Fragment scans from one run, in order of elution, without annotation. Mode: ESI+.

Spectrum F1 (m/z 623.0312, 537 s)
Big peaks [over 33%] at m/z 477.983, 540.003, 558.014, 623.030.
Mid-size peaks [8 to 33%] at m/z 331.945, 393.965, 413.968, 415.965, 455.982, 475.987, 541.016.
Small peaks [up to 8%] at m/z 290.914, 333.936, 351.952, 352.935, 373.954, 411.971, 457.975.

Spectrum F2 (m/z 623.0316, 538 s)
Big peaks [over 33%] at m/z 477.986, 540.002, 623.032.
Mid-size peaks [8 to 33%] at m/z 331.943, 351.952, 393.963, 413.972, 415.967, 455.983, 475.988, 541.004, 558.017.
Small peaks [up to 8%] at m/z 269.917, 289.930, 291.924, 373.951, 457.979, 478.980.

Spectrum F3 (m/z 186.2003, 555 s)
Big peaks [over 33%] at m/z 186.200.
Mid-size peaks [8 to 33%] at m/z 74.061, 142.134, 162.968.
Small peaks [up to 8%] at m/z 184.074.

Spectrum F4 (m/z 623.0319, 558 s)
Big peaks [over 33%] at m/z 477.984, 540.004, 558.015, 623.032.
Mid-size peaks [8 to 33%] at m/z 331.943, 351.951, 393.963, 413.970, 415.967, 455.981, 475.989, 541.004.
Small peaks [up to 8%] at m/z 125.964, 289.931, 353.945, 395.959, 457.978, 478.985.

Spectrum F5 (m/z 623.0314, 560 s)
Big peaks [over 33%] at m/z 477.985, 540.003, 558.016, 623.031.
Mid-size peaks [8 to 33%] at m/z 289.930, 331.944, 351.950, 393.963, 413.970, 415.965, 455.982, 457.978, 475.989, 541.005.
Small peaks [up to 8%] at m/z 125.963, 269.922, 287.933, 373.956.

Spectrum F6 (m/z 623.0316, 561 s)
Big peaks [over 33%] at m/z 477.984, 540.003, 558.014, 623.032.
Mid-size peaks [8 to 33%] at m/z 289.930, 331.943, 351.953, 393.962, 413.970, 415.965, 455.982, 475.989, 541.006.
Small peaks [up to 8%] at m/z 269.922, 287.935, 373.956, 395.957, 457.979.

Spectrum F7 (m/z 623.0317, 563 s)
Big peaks [over 33%] at m/z 477.984, 540.003, 623.032.
Mid-size peaks [8 to 33%] at m/z 331.943, 351.950, 393.964, 413.970, 415.965, 455.982, 475.990, 541.006, 558.014.
Small peaks [up to 8%] at m/z 287.932, 289.929, 290.914, 333.938, 373.956, 457.977.

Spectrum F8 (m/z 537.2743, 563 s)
Big peaks [over 33%] at m/z 70.029, 263.124.
Mid-size peaks [8 to 33%] at m/z 84.047, 120.052, 129.074, 136.050, 166.062, 169.111, 197.107, 217.117, 226.137, 240.117, 245.111, 264.128, 326.159, 371.168, 389.180.
Small peaks [up to 8%] at m/z 486.231.

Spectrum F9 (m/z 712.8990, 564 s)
Big peaks [over 33%] at m/z 201.102, 231.061, 302.106, 417.135.
Mid-size peaks [8 to 33%] at m/z 86.064, 129.074, 187.125, 189.068, 203.065, 229.100, 232.066, 258.095, 274.106, 284.146, 286.126, 300.145, 399.126, 530.224.

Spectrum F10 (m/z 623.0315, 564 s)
Big peaks [over 33%] at m/z 477.985, 540.004, 623.031.
Mid-size peaks [8 to 33%] at m/z 331.943, 351.949, 393.963, 413.969, 415.967, 455.982, 457.977, 475.988, 558.014.
Small peaks [up to 8%] at m/z 269.922, 289.930, 290.915, 329.947, 353.947, 541.005.

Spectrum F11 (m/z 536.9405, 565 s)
Big peaks [over 33%] at m/z 263.125.
Mid-size peaks [8 to 33%] at m/z 70.029, 84.047, 120.052, 129.075, 136.050, 166.063, 169.111, 197.107, 217.116, 226.138, 240.119, 261.109, 264.126, 326.160, 371.163, 389.177.
Small peaks [up to 8%] at m/z 181.077.

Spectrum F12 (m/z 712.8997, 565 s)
Big peaks [over 33%] at m/z 86.062, 201.104, 231.062, 302.105, 417.136.
Mid-size peaks [8 to 33%] at m/z 129.075, 187.120, 189.067, 199.162, 203.066, 229.101, 232.065, 258.093, 284.145, 286.127, 300.142, 399.128, 530.227.

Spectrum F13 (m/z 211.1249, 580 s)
Big peaks [over 33%] at m/z 70.029, 98.029, 138.101, 154.048, 183.127, 211.126.
Mid-size peaks [8 to 33%] at m/z 86.063, 92.987, 110.041, 111.998, 114.061, 122.995, 130.973, 134.997, 148.986, 155.054, 155.128, 197.109.

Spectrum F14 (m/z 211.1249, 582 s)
Big peaks [over 33%] at m/z 70.029, 86.063, 98.028, 114.061, 138.101, 154.049, 183.127, 211.125.
Mid-size peaks [8 to 33%] at m/z 72.008, 92.988, 98.945, 111.998, 122.995, 134.995, 148.987, 149.921, 153.042, 155.131.

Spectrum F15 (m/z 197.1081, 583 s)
Big peaks [over 33%] at m/z 70.029, 98.029, 124.084, 154.049, 197.107.
Mid-size peaks [8 to 33%] at m/z 72.046, 72.902, 98.943, 100.044, 110.040, 124.991, 132.930, 141.112, 150.944, 153.041, 155.055, 169.073, 169.110.

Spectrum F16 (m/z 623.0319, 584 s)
Big peaks [over 33%] at m/z 477.984, 540.004, 558.014, 623.031.
Mid-size peaks [8 to 33%] at m/z 289.930, 331.943, 351.951, 393.962, 413.971, 415.966, 455.982, 475.989, 541.006.
Small peaks [up to 8%] at m/z 290.914, 291.926, 353.945, 373.955, 457.978.

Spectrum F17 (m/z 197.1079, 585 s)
Big peaks [over 33%] at m/z 70.029, 98.028, 124.084, 154.049, 169.110, 197.108.
Mid-size peaks [8 to 33%] at m/z 72.046, 72.901, 98.944, 100.046, 124.991, 130.974, 132.931, 136.992, 141.113, 142.929, 150.943, 153.042.

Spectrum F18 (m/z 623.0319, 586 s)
Big peaks [over 33%] at m/z 477.985, 540.003, 558.014, 623.032.
Mid-size peaks [8 to 33%] at m/z 331.943, 351.951, 393.963, 413.969, 415.965, 455.982, 475.989, 541.006.
Small peaks [up to 8%] at m/z 269.923, 287.934, 289.930, 353.946, 373.955, 457.979.

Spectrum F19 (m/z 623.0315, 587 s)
Big peaks [over 33%] at m/z 477.985, 540.004, 558.015, 623.031.
Mid-size peaks [8 to 33%] at m/z 331.942, 351.950, 393.963, 413.970, 415.966, 455.983, 475.988, 541.006.
Small peaks [up to 8%] at m/z 269.923, 289.931, 290.913, 353.946, 373.956, 457.978.

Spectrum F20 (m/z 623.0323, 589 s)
Big peaks [over 33%] at m/z 477.985, 540.004, 558.014, 623.031.
Mid-size peaks [8 to 33%] at m/z 289.930, 331.944, 351.950, 393.963, 413.970, 415.966, 455.983, 475.989, 541.005.
Small peaks [up to 8%] at m/z 287.934, 290.915, 329.947, 333.938, 457.979.

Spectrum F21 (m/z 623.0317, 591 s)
Big peaks [over 33%] at m/z 477.984, 540.004, 558.015, 623.032.
Mid-size peaks [8 to 33%] at m/z 331.943, 351.950, 393.963, 413.970, 415.965, 455.982, 475.989, 541.005.
Small peaks [up to 8%] at m/z 269.923, 289.929, 290.914, 291.926, 353.946, 457.979.

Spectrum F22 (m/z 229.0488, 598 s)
Big peaks [over 33%] at m/z 122.996, 124.991, 134.996, 136.992, 155.006.
Mid-size peaks [8 to 33%] at m/z 104.982, 106.978, 116.983, 130.974, 132.982, 143.004, 148.986, 149.013, 161.014, 169.077, 173.018, 181.075, 209.040.

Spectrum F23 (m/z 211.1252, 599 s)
Big peaks [over 33%] at m/z 70.029, 98.028, 138.101, 154.049, 183.127, 211.125.
Mid-size peaks [8 to 33%] at m/z 86.063, 92.988, 114.061, 116.984, 122.995, 127.059, 134.997, 153.042, 155.051, 155.130, 161.016, 166.099.

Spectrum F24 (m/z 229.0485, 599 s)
Big peaks [over 33%] at m/z 106.978, 116.983, 122.995, 124.991, 134.997, 136.993.
Mid-size peaks [8 to 33%] at m/z 104.981, 118.980, 125.045, 130.974, 132.981, 149.013, 153.008, 155.005, 161.015, 173.016, 181.074, 209.040.

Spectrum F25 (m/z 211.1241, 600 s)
Big peaks [over 33%] at m/z 70.029, 98.028, 114.062, 122.995, 138.100, 154.048, 183.127, 211.124.
Mid-size peaks [8 to 33%] at m/z 72.009, 86.062, 111.997, 116.984, 127.059, 134.996, 153.040, 155.053, 155.130, 166.099.

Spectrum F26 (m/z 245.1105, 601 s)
Big peaks [over 33%] at m/z 120.051, 154.049.
Mid-size peaks [8 to 33%] at m/z 70.029, 98.029, 111.998, 112.964, 121.002, 124.058, 124.991, 130.974, 148.987, 153.039, 155.057, 172.092.
Small peaks [up to 8%] at m/z 92.986, 103.023, 121.052, 148.062.

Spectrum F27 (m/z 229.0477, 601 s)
Big peaks [over 33%] at m/z 116.983, 122.995, 124.991, 134.996, 136.992, 155.004.
Mid-size peaks [8 to 33%] at m/z 98.942, 104.982, 106.978, 130.972, 132.981, 143.000, 149.010, 153.005, 161.013, 173.014, 181.076, 209.041.

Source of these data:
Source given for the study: Skin microbe isolates
Instrument: impact HD
Sample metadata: medium: TSB; material: culture extract of skin isolate; extract: SPE HLB, 100% MeOH elution; setting: human skin isolate
Dataset: Human Skin Microbiome Isolates
